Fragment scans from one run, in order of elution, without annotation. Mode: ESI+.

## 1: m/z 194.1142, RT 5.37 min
82.9271	7
84.9597	6
107.0475	75
108.0541	8
123.0524	5
127.1262	7
135.0432	100
136.0459	26
142.0126	6
148.0779	7
152.9496	6
154.0750	7
172.9540	6
194.1140	12

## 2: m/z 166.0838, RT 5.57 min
84.9586	100
86.9535	14
103.0609	6
120.0819	17
120.9792	6
124.0852	5

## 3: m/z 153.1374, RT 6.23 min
96.0783	7
98.0633	9
98.0843	8
112.0949	5
137.1111	10
153.1383	100

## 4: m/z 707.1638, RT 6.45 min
89.0579	9
90.9744	10
121.0650	10
123.1126	9
226.9239	10
226.9469	9
256.8929	13
311.2133	12
436.8915	11
452.8551	8
461.8032	8
468.3119	12
672.4972	11
707.1664	100

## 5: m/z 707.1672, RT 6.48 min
158.9675	15
184.8901	11
200.9500	21
226.9488	17
302.2226	15
320.8730	15
323.8111	12
336.9158	13
377.2383	20
407.7806	11
504.7161	11
574.9995	16
661.3812	14
707.1669	100

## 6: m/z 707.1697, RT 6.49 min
83.0608	11
136.0616	5
180.0906	5
184.8920	6
185.8853	5
192.0280	5
200.9479	10
226.9506	9
252.8730	6
378.2552	6
437.1913	8
456.9110	5
622.9477	6
707.1709	100

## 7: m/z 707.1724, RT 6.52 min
90.9741	15
151.0025	10
153.1628	8
161.0240	7
200.9482	19
226.9411	8
242.9412	10
353.1470	7
359.0544	7
388.7790	7
524.7609	7
593.1807	7
638.0494	7
707.1747	100

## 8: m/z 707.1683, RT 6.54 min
200.9485	7
224.2064	8
226.9483	7
232.9033	8
242.9384	14
309.0884	7
399.1998	8
424.7723	11
441.2301	7
503.1832	9
619.4968	8
626.0637	7
693.8151	7
707.1764	100

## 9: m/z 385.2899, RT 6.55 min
123.0771	7
165.1665	11
167.0546	16
184.8892	19
207.0315	10
214.0831	11
223.0594	20
225.0418	59
226.0440	11
247.0395	9
299.0589	22
341.1623	10
357.0656	9
385.2893	100

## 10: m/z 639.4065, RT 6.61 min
90.9758	28
97.0612	9
158.9676	20
174.9562	12
184.8879	19
200.9415	10
200.9521	10
296.9942	9
301.1433	8
310.8328	8
321.8675	8
335.9975	8
637.3478	8
639.4148	100

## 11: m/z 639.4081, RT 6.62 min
80.9474	10
115.0732	9
123.0406	8
184.1014	10
200.9567	9
305.2218	12
357.1488	9
366.8534	9
404.8452	9
410.8400	12
459.8394	11
581.1467	12
637.0615	12
639.4122	100

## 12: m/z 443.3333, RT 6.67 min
90.9752	6
123.0784	4
128.9537	11
147.0407	5
162.9360	4
184.8854	4
289.1479	6
301.1253	5
315.0897	3
340.3057	5
359.1472	5
440.3037	3
441.2013	3
443.3331	100

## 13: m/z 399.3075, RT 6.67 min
128.9542	31
141.0869	6
158.1059	7
160.0116	4
168.1732	6
181.0814	9
184.8857	9
214.0544	7
226.2129	5
284.8145	12
340.1393	6
397.2892	6
399.3091	100

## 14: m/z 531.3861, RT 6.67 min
80.9493	6
158.9639	15
174.9514	7
184.8822	7
185.8884	7
188.9920	7
200.9517	14
226.9425	12
227.0287	5
345.8094	7
467.2367	5
471.2724	6
528.4918	5
531.3860	100

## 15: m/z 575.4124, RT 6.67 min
96.0785	10
128.9507	8
158.9662	9
184.8853	11
200.9571	8
226.9520	17
252.8768	7
257.9740	9
391.2665	8
439.0703	8
515.3332	10
540.8523	8
572.5087	8
575.4132	100

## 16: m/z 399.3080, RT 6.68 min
121.0993	2
127.0337	2
184.8910	2
242.8514	2
311.1943	2
345.2465	3
397.2828	2
399.3066	100

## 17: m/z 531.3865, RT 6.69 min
90.9766	5
133.0854	6
158.9623	5
184.8884	5
190.9231	8
226.9511	12
262.0011	5
310.9269	5
345.1143	6
355.2616	5
500.7844	5
529.3821	4
529.4283	5
531.3889	100

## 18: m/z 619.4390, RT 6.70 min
289.9426	13
291.9396	17
329.9576	16
331.9516	22
351.9573	14
393.9706	17
413.9785	13
455.9864	21
475.9934	37
477.9898	47
540.0062	100
541.0068	16
558.0177	34
619.4304	40

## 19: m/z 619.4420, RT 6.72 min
125.9894	11
269.9335	10
351.9614	15
373.9645	11
393.9739	18
413.9705	14
455.9922	15
457.9830	11
475.9973	17
477.9892	31
540.0072	100
541.0077	10
558.0222	29
619.4355	32

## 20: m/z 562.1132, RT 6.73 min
136.0842	47
155.0708	43
174.1896	35
218.9207	37
226.9512	100
319.0597	37
426.2159	40
477.2299	45
489.2660	48
534.8142	40
559.1402	40
559.3889	56
560.1398	47
562.1052	37

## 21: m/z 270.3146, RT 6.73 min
99.0766	7
107.0461	8
123.1159	7
143.1081	10
158.1908	10
186.2198	15
226.2586	6
228.1063	7
254.2482	13
255.1680	4
256.1103	7
270.3133	100

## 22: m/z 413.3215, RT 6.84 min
80.9458	18
81.0652	11
119.0827	9
135.0816	8
140.9733	10
150.0666	11
232.9233	8
271.1198	11
273.1718	8
344.2210	8
349.1803	11
368.3609	9
411.3121	11
413.3224	100

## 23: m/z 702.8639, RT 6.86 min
90.9756	8
158.9645	26
226.9512	100
265.9606	9
294.8649	5
294.9484	10
295.9536	7
362.8519	13
393.1933	6
472.0116	6
517.3518	5
557.1205	4
641.2001	4

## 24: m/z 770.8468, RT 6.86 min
90.9760	19
158.9657	18
200.9521	24
226.9516	100
228.9545	11
230.9806	9
260.1126	7
289.9138	8
294.9386	11
362.8701	8
498.8220	20
704.9892	12
767.7595	9
768.5421	8

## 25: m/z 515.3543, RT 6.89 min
104.0745	12
128.9507	10
184.8881	17
246.2467	14
255.2332	9
256.2646	59
257.2673	17
283.2636	83
283.3099	10
284.2630	16
447.2995	10
512.5113	27
513.5109	26
515.3580	100

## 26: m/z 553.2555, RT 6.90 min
98.0598	6
148.0858	7
184.8853	13
238.9340	7
264.2674	9
283.2640	6
419.1836	14
545.6534	7
550.6376	43
551.2850	9
551.3661	6
551.4031	9
551.6280	14
553.2604	100

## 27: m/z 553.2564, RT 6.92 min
90.9768	7
152.0720	7
200.9500	10
216.9166	6
223.0683	6
339.3274	6
354.2625	6
437.2205	10
489.4374	6
550.4031	10
550.5463	8
550.6210	32
551.6404	13
553.2506	100

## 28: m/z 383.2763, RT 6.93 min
82.0735	5
97.1007	8
113.0751	6
119.0834	6
153.0531	5
162.8448	4
184.8596	4
197.1144	6
203.9105	8
280.1565	6
317.0094	5
323.2087	8
380.3396	5
383.2752	100

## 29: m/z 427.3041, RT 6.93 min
90.9753	66
135.0304	7
158.9632	27
169.0342	11
171.1347	5
191.1751	5
218.1947	8
226.9501	16
301.1399	19
302.1473	10
375.1591	5
425.1909	6
425.2832	9
427.3018	100

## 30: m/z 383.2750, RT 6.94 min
80.9461	7
83.0856	6
113.0709	8
123.1158	6
145.0754	8
158.9551	7
182.8910	5
213.1255	6
223.1509	6
223.2028	5
247.9812	9
313.1257	5
337.1259	5
383.2740	100

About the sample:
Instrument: maXis
This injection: run type: pooled QC; method: polar C18 reverse phase, positive ESI, maXis Q-ToF
Study: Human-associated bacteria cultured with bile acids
